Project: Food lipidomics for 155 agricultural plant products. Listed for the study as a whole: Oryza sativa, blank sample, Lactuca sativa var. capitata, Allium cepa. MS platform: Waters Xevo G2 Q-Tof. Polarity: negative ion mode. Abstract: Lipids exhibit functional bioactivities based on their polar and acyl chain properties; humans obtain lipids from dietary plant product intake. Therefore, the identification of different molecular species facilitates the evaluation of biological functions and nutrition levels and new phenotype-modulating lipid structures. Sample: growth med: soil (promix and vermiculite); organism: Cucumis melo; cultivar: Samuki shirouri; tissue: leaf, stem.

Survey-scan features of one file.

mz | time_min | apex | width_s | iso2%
1419.9313 | 6.93 | 3.7e2 | 4 | -
137.0349 | 6.93 | 3.0e2 | 2 | -
937.5391 | 6.93 | 3.8e2 | 3 | -
952.5209 | 6.93 | 2.8e2 | 1 | -
122.0368 | 6.93 | 2.0e2 | 2 | -
845.7099 | 6.94 | 3.3e2 | 4 | -
1442.9134 | 6.94 | 2.8e2 | 4 | -
1447.9698 | 6.94 | 5.4e2 | 4 | -
551.5631 | 6.94 | 2.1e2 | 2 | -
255.8268 | 6.94 | 2.0e2 | 1 | -
696.4748 | 6.95 | 2.6e2 | 4 | -
123.0533 | 6.95 | 2.7e2 | 3 | -
136.0484 | 6.95 | 2.4e2 | 2 | -
142.8815 | 6.96 | 3.3e2 | 1 | -
951.5175 | 6.96 | 3.2e2 | 2 | -
1059.8118 | 6.96 | 2.5e2 | 3 | -
134.0367 | 6.96 | 2.0e2 | 7 | -
136.0548 | 6.96 | 2.0e2 | 3 | -
938.5503 | 6.96 | 4.0e2 | 3 | -
320.7216 | 6.96 | 3.7e2 | 2 | -
925.6199 | 6.97 | 1.9e2 | 1 | -
695.4680 | 6.97 | 5.5e2 | 5 | -
894.6981 | 6.97 | 2.7e2 | 4 | -
243.8997 | 6.97 | 2.1e2 | 2 | -
1446.9594 | 6.98 | 7.4e2 | 5 | -
673.4779 | 6.98 | 2.1e2 | 3 | -
952.5035 | 6.98 | 2.0e2 | 3 | -
322.7130 | 6.99 | 3.0e2 | 5 | -
693.4547 | 6.99 | 5.5e2 | 6 | -
1443.9228 | 6.99 | 5.5e2 | 2 | -
127.0473 | 6.99 | 2.2e2 | 2 | -
219.8475 | 7.00 | 4.2e2 | 2 | -
159.9764 | 7.00 | 2.1e2 | 2 | -
144.8868 | 7.00 | 3.0e2 | 2 | -
123.0566 | 7.00 | 2.6e2 | 1 | -
868.6167 | 7.01 | 3.5e2 | 2 | -
134.0335 | 7.01 | 2.3e2 | 2 | -
1419.9487 | 7.01 | 3.2e2 | 1 | -
534.4938 | 7.01 | 2.1e2 | 1 | -
324.7154 | 7.01 | 2.0e2 | 2 | -
142.8814 | 7.02 | 2.2e2 | 2 | -
802.5705 | 7.02 | 2.0e2 | 4 | -
180.8407 | 7.02 | 7.6e2 | 6 | -
732.4549 | 7.02 | 3.0e2 | 4 | -
322.7162 | 7.02 | 2.9e2 | 2 | -
1447.9849 | 7.03 | 4.2e2 | 2 | -
1420.9530 | 7.03 | 2.1e2 | 3 | -
146.9653 | 7.03 | 2.0e2 | 2 | -
756.4461 | 7.03 | 2.6e2 | 4 | -
1421.9387 | 7.03 | 2.6e2 | 5 | -
123.0520 | 7.03 | 2.2e2 | 2 | -
734.4550 | 7.04 | 2.6e2 | 2 | -
691.4386 | 7.04 | 6.7e2 | 9 | -
199.8069 | 7.04 | 2.7e2 | 2 | -
318.7191 | 7.05 | 3.0e2 | 2 | -
697.4868 | 7.05 | 2.6e2 | 7 | -
672.4713 | 7.05 | 2.0e2 | 2 | -
693.4512 | 7.05 | 7.4e2 | 7 | -
134.8952 | 7.05 | 2.6e2 | 5 | -
219.8432 | 7.06 | 4.4e2 | 3 | -
1443.9462 | 7.06 | 4.0e2 | 2 | -
142.8834 | 7.06 | 3.8e2 | 3 | -
144.8844 | 7.06 | 3.1e2 | 2 | -
791.6028 | 7.06 | 2.7e2 | 2 | -
793.6168 | 7.07 | 4.9e2 | 2 | -
870.6249 | 7.07 | 2.2e2 | 2 | -
197.8098 | 7.07 | 5.6e2 | 3 | -
139.0046 | 7.07 | 2.6e2 | 2 | -
159.9745 | 7.07 | 2.6e2 | 4 | -
694.4646 | 7.07 | 2.5e2 | 3 | -
670.4604 | 7.07 | 7.0e2 | 3 | -
157.9281 | 7.07 | 2.2e2 | 2 | -
121.0423 | 7.08 | 3.4e2 | 1 | -
199.8038 | 7.08 | 3.3e2 | 2 | -
883.6879 | 7.08 | 2.7e2 | 3 | -
101.9349 | 7.08 | 2.6e2 | 3 | -
783.5840 | 7.08 | 2.3e2 | 2 | -
695.4707 | 7.08 | 7.2e2 | 3 | -
1421.9628 | 7.09 | 3.4e2 | 3 | -
1442.9107 | 7.09 | 3.5e2 | 2 | -
221.8428 | 7.09 | 2.5e2 | 2 | -
1446.9709 | 7.10 | 5.2e2 | 3 | -
1442.9245 | 7.10 | 3.8e2 | 2 | -
952.5056 | 7.10 | 3.7e2 | 2 | -
793.6175 | 7.10 | 4.3e2 | 2 | -
882.7090 | 7.10 | 4.0e2 | 2 | -
938.5395 | 7.10 | 4.0e2 | 4 | -
1395.9384 | 7.10 | 3.1e2 | 4 | -
1419.9307 | 7.11 | 3.2e2 | 1 | -
144.9290 | 7.11 | 3.8e2 | 1 | -
671.4677 | 7.12 | 7.6e2 | 20 | -
732.4401 | 7.12 | 3.7e2 | 3 | -
952.5338 | 7.12 | 2.0e2 | 4 | -
121.0362 | 7.12 | 3.9e2 | 2 | -
494.4948 | 7.12 | 2.7e2 | 1 | -
136.0532 | 7.12 | 2.1e2 | 4 | -
695.4634 | 7.12 | 4.5e2 | 2 | -
697.4760 | 7.12 | 3.7e2 | 1 | -
187.9400 | 7.13 | 3.0e2 | 2 | -
1444.9434 | 7.13 | 2.2e2 | 5 | -
